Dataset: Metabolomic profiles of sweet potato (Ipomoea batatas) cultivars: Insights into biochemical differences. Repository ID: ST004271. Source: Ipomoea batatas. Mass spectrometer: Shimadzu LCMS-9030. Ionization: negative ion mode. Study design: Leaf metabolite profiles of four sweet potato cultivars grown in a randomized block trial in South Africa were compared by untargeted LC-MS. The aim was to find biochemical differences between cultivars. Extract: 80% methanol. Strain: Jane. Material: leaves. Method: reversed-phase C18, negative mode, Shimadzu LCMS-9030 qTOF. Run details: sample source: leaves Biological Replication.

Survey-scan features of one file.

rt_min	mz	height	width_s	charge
3.42	739.2083	1.2e3	5	-
3.42	717.1661	1.1e3	5	-
3.43	545.1515	1.9e3	5	-
3.43	233.0668	1.4e3	4	-
3.44	413.1667	1.6e3	8	-
3.44	383.0989	1.5e3	9	-
3.44	737.1944	1.3e3	5	-
3.44	473.1307	2.1e3	4	-
3.45	399.0379	1.2e3	4	-
3.45	397.1080	1.8e3	4	-
3.45	467.0165	1.3e3	5	-
3.45	449.2036	1.3e3	8	-
3.46	339.0723	1.1e3	4	-
3.46	439.1811	1.0e3	4	-
3.47	353.2074	2.5e3	1	-
3.47	423.0926	1.5e3	9	-
3.47	439.2099	1.2e3	2	-
3.47	549.1259	1.1e3	8	-
3.47	356.1049	1.3e3	5	-
3.48	371.0977	2.2e3	4	-
3.48	447.1877	1.2e3	4	-
3.48	636.1412	1.1e3	5	-
3.48	429.1412	3.9e3	7	1
3.48	662.1310	2.6e3	6	-
3.48	327.0522	1.2e3	4	-
3.49	555.1126	3.0e3	4	1
3.49	347.1345	2.3e3	4	-
3.49	533.2595	2.3e3	1	-
3.49	441.1617	3.0e3	5	-
3.50	516.1233	1.4e3	7	-
3.50	306.0736	3.9e3	5	-
3.50	457.1360	3.1e3	6	-
3.51	307.0688	2.0e3	6	-
3.51	909.2086	1.6e3	4	1
3.51	452.0054	1.3e3	5	-
3.51	376.0736	2.2e3	5	-
3.51	658.1576	2.9e3	4	1
3.51	675.0882	2.4e3	3	1
3.51	751.1482	1.8e3	4	-
3.51	745.1398	1.3e3	4	-
3.51	354.2313	1.2e3	5	3
3.52	887.2259	2.9e3	12	-
3.52	353.5533	1.7e3	1	-
3.52	715.1708	1.6e3	3	1
3.52	435.0701	1.5e3	7	-
3.52	681.1476	1.3e3	4	-
3.52	354.3018	1.2e3	5	-
3.52	451.0616	2.8e3	6	-
3.52	353.6557	1.8e3	2	-
3.52	354.3662	1.2e3	4	2
3.52	708.3224	1.2e3	2	-
3.52	354.3256	1.2e3	4	-
3.52	354.1868	1.1e3	5	2
3.52	427.0714	2.9e3	6	1
3.52	760.0970	1.3e3	3	-
3.52	353.4840	1.2e3	4	2
3.52	437.0414	1.1e3	5	-
3.53	761.1014	1.1e3	3	-
3.53	357.0614	3.0e3	7	1
3.53	354.2084	1.9e3	5	3
3.53	837.1906	1.6e3	8	-
3.53	355.2054	1.2e3	4	-
3.53	533.2320	1.1e3	2	-
3.53	836.1846	1.7e3	9	-
3.53	353.3872	1.2e3	3	-
3.54	335.0777	1.8e3	6	1
3.54	387.1291	1.6e3	6	-
3.55	505.1567	2.3e3	5	1
3.55	461.1660	2.0e3	4	-
3.55	743.1848	1.3e3	9	-
3.55	353.5803	1.1e3	3	-
3.55	673.1819	1.1e3	4	-
3.55	659.2028	1.9e3	5	1
3.55	838.1956	1.3e3	8	-
3.56	455.0354	1.6e3	4	-
3.56	379.0444	1.4e3	4	-
3.56	353.2860	1.1e3	2	-
3.56	382.1151	3.1e3	4	-
3.56	738.1680	1.8e3	3	-
3.56	403.0676	1.8e3	4	-
3.56	439.0446	1.2e3	6	-
3.56	267.0662	3.1e3	5	1
3.56	885.2116	2.7e3	11	-
3.56	404.1501	2.2e3	5	1
3.56	764.2351	1.1e3	3	-
3.57	395.0366	2.4e3	5	1
3.57	394.0426	1.4e3	4	-
3.57	735.1501	1.2e3	2	-
3.57	547.1096	1.2e3	15	-
3.57	737.1264	1.7e3	3	-
3.57	613.1367	1.6e3	5	-
3.57	703.1648	1.5e3	2	-
3.57	359.0774	3.2e3	4	1
3.57	677.1563	2.9e3	5	1
3.57	336.1091	1.9e3	4	-
3.57	528.0553	1.3e3	3	-
3.57	453.0602	1.0e3	6	-
3.58	797.1589	2.8e3	4	1
3.58	443.1565	2.7e3	7	-
3.58	618.1944	2.1e3	4	-
3.58	425.0501	1.9e3	5	-
3.58	515.1387	1.7e3	1	-
3.58	839.2061	1.7e3	7	-
3.58	373.1293	1.1e3	5	-
3.58	664.1794	1.8e3	4	-
3.58	533.2353	1.5e3	5	-
3.58	315.0839	1.5e3	4	-
3.58	633.1313	1.3e3	5	-
3.58	838.2017	1.2e3	3	-
3.58	483.1561	1.1e3	9	-
3.59	527.0508	3.7e3	4	-
3.59	737.1372	1.5e3	3	-
3.59	825.2116	1.1e3	6	-
3.59	890.1883	1.1e3	9	-
3.59	437.1457	4.0e3	4	-
3.59	391.1405	2.9e3	4	1
3.59	886.2147	1.4e3	9	-
3.59	319.0859	3.7e3	7	-
3.59	293.0861	3.7e3	7	-
3.59	305.1070	2.6e3	5	-
3.59	629.0733	1.1e3	3	-
3.60	665.1848	3.2e3	5	-
3.60	447.1514	3.1e3	4	1
3.60	337.0935	2.7e3	5	-
3.60	889.1852	2.1e3	9	-
3.60	703.1558	1.9e3	7	-
3.60	377.1246	1.6e3	3	-
3.60	531.2706	1.5e3	5	-
3.60	703.1914	1.4e3	4	-
3.60	747.1591	1.3e3	4	-
3.60	659.0943	1.2e3	4	-
3.60	585.6321	1.2e3	7	2
3.60	423.1310	2.7e3	5	1
3.60	824.2064	1.7e3	4	-
3.60	888.2301	1.4e3	10	-
3.60	361.1497	1.4e3	5	-
3.60	653.1848	1.2e3	3	-
3.60	624.1753	1.1e3	4	-
3.60	732.1794	1.1e3	6	-
3.60	717.1445	3.0e3	11	-
3.60	274.0721	2.7e3	6	-
3.60	725.1788	1.4e3	3	-
3.60	506.1295	1.3e3	4	-
3.60	702.2442	1.3e3	3	-
3.60	851.2086	1.2e3	6	-
3.60	531.2243	1.0e3	4	-
3.61	797.2303	3.5e3	4	1
3.61	826.2210	2.6e3	4	1
3.61	137.0241	1.8e3	4	-
3.61	839.2386	1.7e3	5	-
3.61	383.0991	1.6e3	8	-
3.61	433.5987	1.6e3	7	-
3.61	514.1196	1.4e3	1	-
3.61	545.1522	1.3e3	3	-
3.61	445.0959	1.3e3	6	-
3.61	666.1908	1.3e3	4	-
3.61	391.1042	1.1e3	8	-
3.61	605.1505	1.1e3	4	-
3.61	433.2086	3.4e3	4	-
3.61	705.1685	3.2e3	13	-
3.61	345.0990	2.0e3	4	1
3.61	731.2285	1.1e3	2	-
3.61	389.0884	3.3e3	4	-
3.61	425.1667	2.8e3	4	-
3.61	609.1462	1.7e3	5	-
3.61	471.1159	1.5e3	5	-
3.61	275.0603	1.2e3	5	-
3.61	465.1443	1.1e3	8	-
3.62	769.2067	1.7e3	5	1
3.62	617.1164	2.6e3	6	-
3.62	706.1716	1.5e3	12	-
3.62	566.1510	1.4e3	4	2
3.62	718.1478	1.3e3	10	-
3.63	853.2243	3.4e3	4	1
3.63	307.1219	1.5e3	4	-
3.63	435.0974	3.4e3	6	-
3.63	380.1648	2.0e3	3	-
3.63	524.1267	1.4e3	2	-
3.63	857.2198	1.4e3	6	-
3.63	763.2420	1.1e3	4	-
3.63	745.2362	3.5e3	4	1
3.63	427.1248	2.6e3	4	1
3.63	353.1949	1.7e3	2	-
3.63	692.6694	1.2e3	5	-
3.63	381.0820	1.2e3	5	-
3.63	442.1008	1.1e3	3	-
3.64	455.1020	2.9e3	6	-
3.64	523.1294	1.8e3	5	-
3.64	777.2617	1.7e3	4	1
3.64	401.1424	1.3e3	4	-
3.64	799.2373	1.2e3	4	-
3.64	767.2190	1.1e3	2	-
3.64	523.1431	1.3e3	1	-
3.64	573.1257	1.2e3	6	-
3.64	775.3419	1.7e3	3	1
3.64	872.2238	1.6e3	5	-
3.64	456.1576	1.2e3	3	-
3.64	741.2623	1.2e3	4	-
3.65	651.2707	2.4e3	3	1
3.65	353.2015	1.9e3	2	-
3.65	485.1347	2.7e3	4	1
3.65	400.1335	1.9e3	4	-
3.65	347.0778	1.8e3	10	-
3.65	517.1363	1.6e3	2	-
3.65	491.1288	1.5e3	2	-
3.65	469.1404	1.3e3	8	-
3.65	433.0998	3.7e3	7	-
3.65	837.2274	2.3e3	5	-
3.65	797.3240	2.1e3	3	-
3.65	533.2587	1.3e3	3	-
3.65	498.6042	1.1e3	9	2
3.66	835.2133	3.3e3	3	-
3.66	953.2019	1.6e3	8	-
3.66	691.2641	1.4e3	3	-
3.66	661.1610	2.8e3	4	1
3.66	692.1644	1.8e3	9	-
3.67	543.0461	3.2e3	4	-
3.67	473.1306	3.0e3	4	1
3.67	626.1892	2.3e3	5	-
3.67	899.2271	2.2e3	9	-
3.67	341.0906	2.2e3	5	-
3.67	485.1775	1.3e3	5	-
3.67	516.1432	2.8e3	2	-
3.67	725.1734	2.1e3	6	-
3.67	691.1482	2.0e3	9	-
3.67	657.1880	1.3e3	5	-
3.67	839.2219	1.2e3	2	-
3.67	699.1615	1.1e3	3	-
3.67	836.2141	1.8e3	3	-
3.68	629.0829	2.0e3	4	-
3.68	818.1735	1.4e3	6	1
3.68	529.1019	1.2e3	8	-
3.68	727.2468	1.2e3	5	-
3.68	755.2777	1.2e3	4	-
3.68	999.2195	1.7e3	9	-
3.68	477.1416	1.5e3	3	-
3.68	900.2302	1.1e3	10	-
3.68	544.0492	1.1e3	5	-
3.68	517.1502	2.0e3	3	-
3.68	855.2095	1.2e3	2	-
3.68	411.1326	1.0e3	4	-
3.68	883.1972	1.0e3	9	-
3.69	524.1295	2.4e3	4	-
3.69	206.0820	2.1e3	4	-
3.69	679.2097	2.0e3	4	-
3.69	901.2403	1.7e3	7	-
3.69	403.1611	1.1e3	10	-
3.69	535.2073	1.0e3	1	-
3.69	956.2209	2.5e3	8	1
3.69	407.1097	2.0e3	5	-
3.69	387.1234	1.1e3	2	-
3.69	757.1992	1.1e3	4	-
3.69	239.0925	1.1e3	4	-
3.69	552.1816	1.1e3	8	-
3.70	369.0829	3.3e3	4	1
3.70	397.1133	1.9e3	4	-
3.70	477.1045	1.8e3	8	-
3.70	533.2303	1.5e3	5	-
3.70	587.2142	1.4e3	4	-
3.70	666.6475	1.3e3	6	-
3.70	695.3189	1.2e3	3	-
3.70	468.1622	1.1e3	8	-
3.70	471.0622	1.0e3	2	-
3.70	421.1368	2.3e3	4	-
3.70	625.1427	1.9e3	5	1
3.70	365.1822	1.6e3	4	-
3.70	247.0823	1.3e3	5	-
3.70	495.1724	1.3e3	3	-
3.70	667.6521	1.1e3	6	-
3.70	517.1239	1.1e3	2	-
3.70	551.1778	3.2e3	7	-
3.70	365.0514	2.7e3	4	-
3.70	823.1937	2.7e3	5	-
3.70	463.1255	2.4e3	4	-
3.70	998.2164	2.1e3	11	-
3.70	601.1719	1.8e3	4	-
3.70	634.1250	1.2e3	4	-
3.70	710.1478	1.1e3	5	-
3.71	842.1718	4.3e3	4	-
3.71	203.0924	4.1e3	4	1
3.71	509.0883	2.9e3	4	-
3.71	375.1314	2.7e3	4	-
3.71	620.1354	2.2e3	6	1
3.71	261.1344	1.7e3	4	-
3.71	623.1612	1.2e3	4	-
3.71	435.0967	2.0e3	3	-
3.71	537.1672	1.5e3	7	-
3.71	689.1334	1.0e3	7	-
3.71	281.1395	2.4e3	4	-
3.71	563.1781	2.0e3	4	-
3.71	525.1416	1.4e3	2	-
3.71	873.1005	1.3e3	4	-
3.71	294.0976	1.1e3	4	-
3.72	337.0930	3.1e3	4	-
3.72	843.1753	2.1e3	4	-
3.72	491.1206	1.3e3	4	-
3.72	523.1203	2.3e3	7	2
3.72	421.1655	1.7e3	4	-
3.72	659.1274	1.2e3	4	-
3.72	735.1660	1.1e3	4	-
3.72	359.0777	3.2e3	4	-
3.72	999.2237	1.6e3	2	-
3.72	469.1737	1.4e3	5	-
3.72	601.1206	1.2e3	9	-
3.72	765.3198	1.2e3	4	1
3.72	809.1971	1.2e3	1	-
3.72	824.1929	1.2e3	2	-
3.73	245.0932	3.2e3	4	1
3.73	563.1419	3.0e3	7	1
3.73	425.1463	2.2e3	4	-
3.73	709.1445	1.9e3	8	-
3.73	530.1237	1.5e3	5	-
3.73	529.1563	1.5e3	4	-
3.73	277.0751	1.4e3	3	-
3.73	479.2501	1.2e3	4	-
3.73	821.3376	1.2e3	3	-
3.73	475.1439	1.0e3	2	-
3.73	575.1416	4.4e3	6	1
3.73	524.1369	4.1e3	3	-
3.73	441.1412	3.5e3	3	1
3.73	526.1119	2.0e3	3	2
3.73	737.1726	2.0e3	4	-
3.73	305.1066	1.9e3	4	-
3.73	545.1330	1.8e3	3	-
3.73	615.2344	1.6e3	4	1
3.73	635.1478	1.5e3	2	-
3.73	631.2269	1.3e3	3	-
3.73	667.1589	1.2e3	2	-
3.73	525.1031	1.2e3	2	-
3.73	604.1340	1.1e3	9	2
3.74	561.1261	4.2e3	3	1
3.74	425.1127	2.9e3	3	1
3.74	413.1459	2.4e3	3	1
3.74	773.1841	1.9e3	6	2
3.74	678.1816	1.8e3	6	-
3.74	667.1499	1.7e3	8	-
3.74	480.1521	1.5e3	3	-
3.74	647.1535	1.3e3	2	-
3.74	413.1098	1.3e3	4	-
3.74	587.1058	1.2e3	5	-
3.74	895.1930	1.1e3	3	-
3.74	977.2016	1.0e3	7	-
3.74	605.1477	3.1e3	6	-
3.74	433.2065	2.9e3	4	-
3.74	553.2064	2.8e3	2	1
3.74	635.1391	2.3e3	2	-
3.74	663.1739	2.0e3	2	-
3.74	486.1349	1.9e3	3	-
3.74	515.2333	1.9e3	1	-
3.74	899.1748	1.7e3	3	1
3.74	865.1822	1.6e3	5	1
3.74	539.1206	1.2e3	3	-
3.74	772.1780	1.2e3	4	2
3.74	433.1139	4.0e3	2	-
3.74	601.1629	2.0e3	2	-
3.74	558.1211	1.9e3	3	2
3.74	297.0980	1.5e3	3	-
3.74	487.1313	1.4e3	4	-
3.74	665.1797	1.0e3	3	-
3.75	403.0679	2.1e3	2	-
3.75	393.0387	1.8e3	2	1
3.75	707.1521	1.6e3	3	1
3.75	383.1382	1.6e3	2	-
3.75	784.1742	1.3e3	1	-
3.75	723.1556	1.1e3	4	-
3.75	507.1515	1.1e3	3	-
3.75	498.1193	3.8e3	2	1
3.75	515.7493	3.3e3	1	-
3.75	793.2034	2.9e3	2	1
3.75	427.1822	2.7e3	2	-
3.75	819.2195	2.1e3	3	-
3.75	439.1277	2.0e3	2	1
3.75	857.2082	1.5e3	8	1
3.75	763.2096	3.9e3	3	1
3.75	883.2293	1.5e3	4	-
3.75	567.1369	1.1e3	3	-
3.76	821.2335	4.1e3	4	-
3.76	573.0564	2.5e3	4	1
3.76	985.2125	2.3e3	3	1
3.76	941.2404	2.0e3	2	-
3.76	808.2106	2.4e3	2	1
3.76	779.2207	1.6e3	3	1
3.76	906.1901	1.6e3	3	1
3.76	517.8346	1.1e3	7	-
3.76	643.0338	1.1e3	7	-
3.77	823.2420	2.7e3	7	1
3.77	517.8091	1.6e3	6	-
3.77	738.1730	1.2e3	7	-
3.77	518.0745	1.2e3	8	-
3.77	881.1797	1.0e3	5	-
3.77	516.5291	2.8e3	7	-
3.77	517.6215	1.8e3	9	-
3.77	519.1276	2.8e3	11	1
3.77	517.5583	2.2e3	7	-
3.77	516.9557	1.6e3	2	-
3.77	513.0354	1.4e3	3	-
3.77	513.1649	1.1e3	4	-
3.77	518.0246	1.0e3	6	3
3.78	517.2047	2.3e3	8	-
3.78	516.4449	2.2e3	6	-
